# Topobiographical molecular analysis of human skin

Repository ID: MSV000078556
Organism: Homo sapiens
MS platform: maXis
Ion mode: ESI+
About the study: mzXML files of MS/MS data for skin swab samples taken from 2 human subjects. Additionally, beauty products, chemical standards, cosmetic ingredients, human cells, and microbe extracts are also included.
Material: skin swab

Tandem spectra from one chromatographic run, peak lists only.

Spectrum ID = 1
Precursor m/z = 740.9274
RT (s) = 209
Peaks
133.084  81
134.088  32
177.112  38
349.186  40
393.208  35
437.236  58
481.264  50
525.285  44
729.936  107
730.434  97
730.935  30
732.415  64
732.910  69
733.412  33
738.447  626
738.951  562
739.314  37
740.926  999

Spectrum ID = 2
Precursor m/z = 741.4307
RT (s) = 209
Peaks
133.085  229
221.138  70
327.202  74
349.181  107
371.227  80
393.208  81
437.237  132
525.288  141
569.312  70
729.931  115
730.433  129
730.930  97
732.401  107
738.446  648
738.947  719
739.315  105
739.448  206
741.426  999

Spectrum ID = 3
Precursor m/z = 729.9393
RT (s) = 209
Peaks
113.059  70
129.102  67
133.085  160
177.112  70
187.097  53
239.151  64
349.184  62
369.270  60
437.230  62
481.255  81
482.270  53
569.310  55
662.697  53
721.421  113
721.928  60
722.435  67
726.406  53
729.937  999

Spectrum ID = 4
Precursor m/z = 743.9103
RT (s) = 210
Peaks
133.086  256
175.099  51
305.157  79
349.184  66
393.205  155
437.228  91
438.236  65
481.258  100
732.408  161
732.911  106
733.910  49
739.943  60
740.394  124
740.924  913
741.264  77
741.427  890
741.930  504
743.907  999

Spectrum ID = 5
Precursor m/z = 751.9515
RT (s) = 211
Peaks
131.084  118
133.087  358
137.062  118
171.097  89
173.079  87
177.112  144
331.173  110
359.224  84
371.228  124
393.208  92
437.275  84
507.288  84
569.307  84
637.341  84
730.489  87
743.923  173
748.909  167
751.946  999

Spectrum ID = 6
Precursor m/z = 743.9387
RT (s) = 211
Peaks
133.085  244
155.068  75
177.112  129
221.141  68
239.145  125
337.210  56
418.112  56
419.233  66
437.242  68
481.260  66
525.282  99
613.343  69
732.407  77
740.927  566
741.427  616
741.929  312
742.420  119
743.930  999

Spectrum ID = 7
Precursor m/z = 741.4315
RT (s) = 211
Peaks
98.059  184
111.043  139
133.086  820
177.113  298
261.134  149
291.150  169
349.179  268
481.260  388
569.310  219
677.892  139
729.932  194
730.933  149
732.429  358
732.956  139
738.449  661
738.952  581
739.220  174
741.428  999

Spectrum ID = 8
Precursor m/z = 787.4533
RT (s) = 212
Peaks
133.086  91
287.145  52
349.189  61
393.204  88
415.257  59
481.262  91
509.870  52
525.287  95
569.310  83
613.342  81
776.435  56
776.953  66
777.952  52
783.460  64
783.970  81
784.421  101
784.951  999
785.450  825

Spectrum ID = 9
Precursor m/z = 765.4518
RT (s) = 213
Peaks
106.072  127
115.053  67
123.079  67
133.085  273
157.097  84
225.117  67
283.173  70
349.195  130
361.143  86
393.199  76
437.234  73
441.267  76
722.403  70
761.954  70
762.938  281
763.432  159
763.941  73
765.443  999

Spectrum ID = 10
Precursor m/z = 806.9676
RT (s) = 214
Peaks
133.086  408
199.099  71
283.173  85
331.182  105
375.200  67
387.183  83
393.206  97
481.264  103
527.299  75
569.309  139
570.317  89
653.329  95
741.374  77
796.469  67
804.488  456
804.991  644
805.305  81
806.963  999

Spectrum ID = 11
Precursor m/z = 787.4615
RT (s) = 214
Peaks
133.083  82
175.099  112
177.109  114
195.119  73
199.105  78
287.188  70
305.149  75
365.135  257
366.136  131
366.198  75
393.221  80
525.290  114
776.428  92
784.434  99
784.956  228
785.454  318
785.952  223
787.454  999

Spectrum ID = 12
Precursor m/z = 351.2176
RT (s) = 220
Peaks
106.089  83
111.083  79
119.091  94
140.072  102
161.097  90
183.048  106
232.029  87
235.025  79
250.188  90
251.132  79
255.029  79
263.089  94
273.148  79
298.091  94
312.081  90
315.198  79
349.197  326
351.214  999

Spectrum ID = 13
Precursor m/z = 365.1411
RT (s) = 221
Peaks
111.048  134
134.948  158
143.081  128
155.109  128
163.074  140
163.135  128
165.124  134
195.098  999
229.077  207
235.113  128
242.114  183
278.156  134
293.172  158
311.218  134
325.693  128
328.173  140
349.220  268
363.173  365

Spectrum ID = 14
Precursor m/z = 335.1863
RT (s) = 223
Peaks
125.070  84
224.100  84
249.057  84
253.174  93
255.133  88
264.096  88
269.086  124
279.101  97
283.182  93
289.182  93
333.115  102
333.157  84
333.211  75
335.183  999

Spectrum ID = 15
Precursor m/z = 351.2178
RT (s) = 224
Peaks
103.053  33
107.051  33
153.091  30
163.117  30
175.023  30
190.117  28
209.086  38
211.131  45
212.139  38
233.142  38
237.108  30
306.024  30
319.654  31
326.034  33
340.882  37
349.065  33
349.197  241
351.214  999

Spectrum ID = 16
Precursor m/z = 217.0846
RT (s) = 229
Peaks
105.031  62
107.051  72
109.100  66
110.072  66
125.048  62
135.117  72
137.128  75
149.835  87
153.122  115
159.122  62
166.076  75
184.047  69
192.013  69
199.135  128
200.075  69
202.051  69
206.084  84
217.085  999

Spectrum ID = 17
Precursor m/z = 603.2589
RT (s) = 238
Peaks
136.066  50
139.114  48
155.028  50
237.136  61
250.153  48
261.110  211
295.146  50
324.087  53
328.714  61
350.199  48
363.209  48
365.134  999
366.137  127
381.139  48
417.125  55
461.183  57
507.270  53
600.396  53

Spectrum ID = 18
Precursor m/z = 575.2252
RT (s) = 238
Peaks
105.035  88
119.085  92
133.104  100
197.017  134
257.119  195
260.128  88
261.109  597
262.114  157
335.182  107
337.103  999
337.201  92
338.108  379
340.069  111
354.996  88
355.108  103
357.913  107
358.080  195
458.259  92

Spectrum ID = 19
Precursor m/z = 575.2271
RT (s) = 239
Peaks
105.035  84
237.111  70
261.110  526
262.113  107
334.212  74
335.188  151
337.103  999
337.176  74
338.108  164
339.104  97
339.188  74
340.100  94
396.150  74
403.664  77
447.159  90
456.201  77
524.287  77
541.197  74

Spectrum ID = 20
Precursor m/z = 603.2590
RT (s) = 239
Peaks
131.098  54
137.097  56
149.023  61
218.081  54
228.118  71
239.130  56
261.107  201
265.083  94
281.178  61
365.135  999
365.208  56
366.138  319
367.141  76
428.304  61
434.183  56
497.169  56
561.047  56
569.243  69

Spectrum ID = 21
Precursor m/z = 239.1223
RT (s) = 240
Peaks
105.033  652
106.039  34
109.102  34
111.075  41
153.089  46
163.076  999
164.078  131
165.076  37
179.099  41
187.023  35
201.029  34
211.134  35
237.108  39

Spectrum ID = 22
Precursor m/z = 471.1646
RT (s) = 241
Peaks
109.066  102
141.074  102
149.098  89
151.110  111
156.090  94
164.925  94
199.108  98
210.090  98
213.119  98
215.064  111
261.110  315
262.112  174
263.111  102
305.065  89
416.402  106
435.247  94
463.201  94
471.164  999

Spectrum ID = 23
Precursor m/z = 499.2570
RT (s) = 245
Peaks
109.100  48
131.018  46
149.096  50
183.140  43
189.123  82
191.773  41
197.010  43
236.135  56
245.069  52
253.108  54
261.023  50
261.109  999
262.108  200
263.116  63
437.180  46
453.250  48
496.881  50
497.186  48

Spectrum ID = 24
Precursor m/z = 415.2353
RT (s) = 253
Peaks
107.087  59
121.065  59
125.095  77
143.112  57
171.103  216
189.110  107
200.105  64
227.127  357
228.127  112
243.177  55
261.114  62
263.125  57
316.080  64
394.265  59
397.214  82
398.232  77
399.228  72
415.232  999

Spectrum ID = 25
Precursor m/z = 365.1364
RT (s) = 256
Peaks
137.030  57
139.048  52
147.123  47
160.993  57
161.132  102
195.102  55
207.152  50
293.224  60
307.189  62
311.225  47
313.104  72
343.157  35
345.134  52
363.175  35
363.220  52
365.136  999

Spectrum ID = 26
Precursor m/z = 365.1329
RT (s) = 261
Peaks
153.131  39
158.076  50
159.966  40
164.081  50
166.094  40
173.131  40
186.114  37
195.030  42
219.098  42
221.071  42
227.059  42
235.211  40
302.110  48
310.258  40
333.896  46
336.229  40
363.210  81
365.135  999

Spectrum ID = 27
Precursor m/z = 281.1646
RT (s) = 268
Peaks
105.034  304
107.048  791
123.043  528
129.070  360
133.066  991
147.079  432
167.110  280
171.114  232
187.114  328
199.078  240
211.076  999
212.077  288
213.091  368
225.091  416
226.089  288
239.106  456
258.076  248
263.138  240

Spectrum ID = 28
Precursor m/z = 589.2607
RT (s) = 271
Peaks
153.067  36
155.086  27
168.061  36
181.066  27
183.080  52
193.062  23
209.088  33
211.075  725
212.078  149
213.089  31
237.093  32
293.166  27
295.132  999
295.191  28
296.136  194
297.135  40
307.189  23
415.228  25

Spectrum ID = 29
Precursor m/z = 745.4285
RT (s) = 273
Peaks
163.038  79
183.179  75
222.062  75
230.188  79
238.162  85
240.232  999
241.169  75
241.235  128
329.197  82
341.190  79
343.293  770
344.300  318
365.275  128
511.798  85
533.413  111
607.019  79
707.573  105
743.508  92

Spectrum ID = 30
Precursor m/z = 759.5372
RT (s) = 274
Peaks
105.069  83
123.064  83
173.097  86
221.115  93
240.233  999
241.238  295
265.180  86
307.272  183
321.201  83
343.291  729
344.293  341
345.312  97
365.276  435
366.279  115
425.121  93
544.286  83
571.978  86
601.877  90

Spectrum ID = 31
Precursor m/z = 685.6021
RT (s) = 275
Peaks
115.053  33
155.108  32
215.140  37
240.232  999
241.236  77
242.237  47
273.168  34
277.215  37
279.166  34
339.228  43
341.128  36
343.295  637
344.298  142
345.303  39
365.277  73
493.116  32
519.772  36
664.100  33

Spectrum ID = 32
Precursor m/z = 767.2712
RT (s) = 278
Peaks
146.091  98
177.117  90
186.051  113
211.071  90
269.112  98
272.114  90
310.198  98
365.136  999
365.275  109
366.138  592
387.003  94
395.073  324
425.123  618
426.116  173
428.168  102
555.283  90
610.684  106
731.403  102

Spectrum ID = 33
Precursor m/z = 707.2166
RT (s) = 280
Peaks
105.067  75
173.131  69
178.073  59
209.114  61
240.213  56
333.162  59
335.053  256
335.211  59
357.236  88
365.098  999
365.132  370
365.189  80
366.102  258
366.140  130
366.243  61
453.276  59
564.773  59
592.641  59

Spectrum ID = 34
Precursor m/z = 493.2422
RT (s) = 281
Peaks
97.103  86
105.031  86
141.113  86
163.084  118
167.105  86
229.929  98
233.084  90
235.073  86
266.171  86
267.152  90
269.131  86
333.170  90
351.156  106
409.489  86
424.236  102
455.709  90
491.255  168
493.242  999

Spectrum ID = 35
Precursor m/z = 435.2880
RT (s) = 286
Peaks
103.850  95
154.072  95
179.110  103
183.035  95
269.092  103
288.064  99
295.150  107
329.107  99
339.049  99
346.055  107
375.717  99
388.082  95
389.071  95
403.101  144
415.231  103
418.141  127
433.150  999
435.282  284

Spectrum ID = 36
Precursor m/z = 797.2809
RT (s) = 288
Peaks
117.071  43
153.069  43
239.145  49
339.195  47
365.135  999
365.192  75
366.138  174
367.144  58
393.227  41
402.243  49
425.084  80
426.086  45
455.129  355
456.136  134
477.785  41
480.087  50
496.083  54
635.888  49

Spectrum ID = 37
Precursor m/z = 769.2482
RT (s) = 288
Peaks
236.157  79
261.161  70
318.223  76
323.175  76
335.217  999
336.220  284
337.105  852
337.196  92
337.234  150
338.107  229
341.204  116
425.083  336
426.092  140
427.087  125
455.129  651
456.133  195
457.137  116
703.415  76

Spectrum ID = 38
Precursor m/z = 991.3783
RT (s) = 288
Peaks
89.056  49
105.073  51
175.115  51
201.125  53
232.114  49
317.174  53
320.142  182
321.147  55
433.151  55
455.141  73
463.299  51
557.223  73
559.231  999
560.233  357
561.089  51
561.240  82
561.336  91
921.522  53

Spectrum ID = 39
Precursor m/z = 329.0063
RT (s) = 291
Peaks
98.984  999
105.033  90
149.134  94
174.992  368
176.989  188
206.109  86
251.003  82
252.996  196
254.987  82
257.249  102
265.918  86
285.179  90
291.194  102
307.121  94
309.173  86
311.221  106
327.076  192
327.192  239

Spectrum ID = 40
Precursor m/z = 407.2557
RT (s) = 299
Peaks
113.034  64
117.134  67
119.083  61
121.038  120
123.042  58
143.100  70
151.076  58
157.118  70
175.109  70
217.154  86
218.942  83
233.102  61
269.190  61
380.193  70
381.667  83
389.245  132
405.224  95
407.253  999

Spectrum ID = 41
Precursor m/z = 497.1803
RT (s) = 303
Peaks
121.104  56
133.102  42
135.075  42
173.095  48
182.105  42
190.087  44
209.114  83
256.093  48
261.118  54
315.155  50
337.104  60
341.088  42
341.209  46
366.030  46
388.765  44
391.141  54
477.283  60
497.178  999

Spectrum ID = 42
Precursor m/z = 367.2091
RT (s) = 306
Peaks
121.096  56
177.115  56
200.913  56
206.049  53
213.109  62
232.935  64
239.139  45
239.163  81
289.114  59
295.197  59
316.133  70
333.199  56
352.278  64
357.063  59
364.316  56
365.137  999
365.233  84
367.210  406

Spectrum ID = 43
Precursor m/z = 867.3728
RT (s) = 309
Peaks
107.082  51
140.112  33
185.125  30
268.260  52
269.266  55
371.322  55
393.307  118
409.277  63
415.207  33
437.191  39
453.166  999
454.168  409
455.167  209
455.272  33
456.169  72
456.299  50
531.321  39
830.461  33

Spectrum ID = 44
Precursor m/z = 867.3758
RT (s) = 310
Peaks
147.087  69
155.105  56
161.059  56
191.083  56
243.177  59
254.150  69
371.327  61
372.326  56
449.253  61
451.250  56
453.166  999
454.168  254
455.168  161
455.335  56
456.172  61
497.275  74
660.303  56
867.374  146

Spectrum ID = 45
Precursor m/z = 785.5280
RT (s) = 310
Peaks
95.088  72
190.119  75
212.216  69
268.262  999
268.299  108
269.265  267
309.075  66
312.685  66
356.210  72
371.327  687
372.327  285
387.206  66
393.310  78
415.198  66
437.195  321
438.200  168
542.289  75
556.342  72

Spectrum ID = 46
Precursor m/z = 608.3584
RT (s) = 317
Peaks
125.099  72
145.064  75
191.108  85
193.119  78
200.173  82
210.148  82
240.145  75
242.141  72
244.230  72
261.184  75
363.209  75
365.137  999
365.653  72
366.140  184
470.271  82
496.274  75
555.776  85
566.334  75

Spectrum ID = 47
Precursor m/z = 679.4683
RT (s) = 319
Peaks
149.096  129
177.104  101
207.124  93
210.096  93
237.077  97
284.170  105
301.316  101
335.218  161
337.106  620
338.106  105
365.136  999
366.136  121
384.106  101
391.223  121
471.271  105
557.295  93
635.422  89
679.461  681

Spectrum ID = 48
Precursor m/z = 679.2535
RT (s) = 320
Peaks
125.097  69
149.057  100
251.122  66
252.024  66
329.211  75
337.103  568
338.106  135
344.205  66
365.136  999
366.138  290
367.139  100
373.074  75
387.132  63
521.750  77
526.858  66
643.310  63
677.377  89
677.442  95

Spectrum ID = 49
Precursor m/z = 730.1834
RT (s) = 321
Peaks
105.033  123
107.088  89
149.058  424
160.986  188
179.000  127
187.113  75
213.002  79
215.021  120
238.030  86
312.039  89
399.076  79
416.065  547
417.068  260
419.246  110
434.075  999
435.080  359
448.017  86
650.212  82

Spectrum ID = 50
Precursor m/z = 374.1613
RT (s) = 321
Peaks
105.033  300
106.036  27
149.060  999
150.062  126
151.061  25
269.264  23
315.127  21

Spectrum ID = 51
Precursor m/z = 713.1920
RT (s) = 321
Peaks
105.036  104
149.057  183
160.989  121
178.999  104
197.011  149
247.096  83
267.056  97
270.980  156
295.696  83
399.074  999
399.294  86
400.079  266
403.069  135
417.084  194
418.093  93
444.275  86
710.424  128
711.299  131

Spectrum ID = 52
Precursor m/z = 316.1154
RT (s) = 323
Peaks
105.033  250
149.059  999
150.064  83

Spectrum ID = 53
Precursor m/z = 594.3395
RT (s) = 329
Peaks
211.146  62
249.164  62
264.148  73
275.199  62
289.147  93
290.153  62
296.110  71
297.861  65
311.126  381
312.126  62
324.173  65
335.216  104
337.104  999
338.107  223
339.111  76
340.115  73
359.227  62
429.248  65

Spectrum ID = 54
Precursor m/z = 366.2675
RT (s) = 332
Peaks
105.037  428
107.086  333
172.943  365
210.117  238
243.097  317
249.138  365
258.102  333
267.160  666
283.135  333
304.218  317
305.114  254
324.116  365
325.191  412
341.127  999
343.132  507
349.243  301
359.152  349
366.269  650

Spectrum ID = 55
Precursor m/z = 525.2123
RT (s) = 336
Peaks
107.084  87
121.066  79
125.095  79
163.074  87
166.089  95
167.090  95
191.053  79
227.056  79
227.161  95
261.103  98
275.193  83
295.187  83
325.148  121
355.659  102
460.355  79
470.335  79
523.320  102
525.207  999

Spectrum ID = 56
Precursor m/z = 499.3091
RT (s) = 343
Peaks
125.001  109
156.955  94
170.865  86
181.050  86
182.113  98
197.130  90
214.121  98
217.017  82
219.133  86
221.092  86
223.128  82
227.113  94
252.136  94
299.197  78
310.146  78
337.112  78
361.283  82
499.308  999

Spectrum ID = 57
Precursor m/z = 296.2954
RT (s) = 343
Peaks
107.090  73
127.077  63
138.100  70
139.110  66
149.133  53
163.145  76
175.115  63
176.972  66
224.165  63
255.124  63
257.252  126
275.256  60
279.092  63
280.162  66
281.241  63
294.203  50
296.294  999

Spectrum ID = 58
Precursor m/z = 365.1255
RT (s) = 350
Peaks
153.069  451
154.074  411
177.165  470
181.058  411
186.136  372
193.114  451
203.143  490
213.040  372
229.158  470
235.205  588
243.097  999
265.225  392
269.014  411
277.162  451
323.131  255
357.240  431
363.162  451
363.203  568

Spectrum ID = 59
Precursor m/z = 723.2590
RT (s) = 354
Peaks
138.096  70
148.083  74
209.152  67
212.098  74
255.057  67
381.111  999
382.113  392
383.106  221
383.203  74
384.391  70
384.922  74
385.218  74
385.266  487
386.279  95
409.208  86
441.723  98
516.509  70
543.235  74

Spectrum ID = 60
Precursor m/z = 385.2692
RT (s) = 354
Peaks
133.084  51
138.088  210
139.091  51
149.096  44
168.101  42
196.094  334
197.098  113
222.030  44
242.007  58
272.137  47
307.267  49
333.275  44
383.365  29
385.268  999
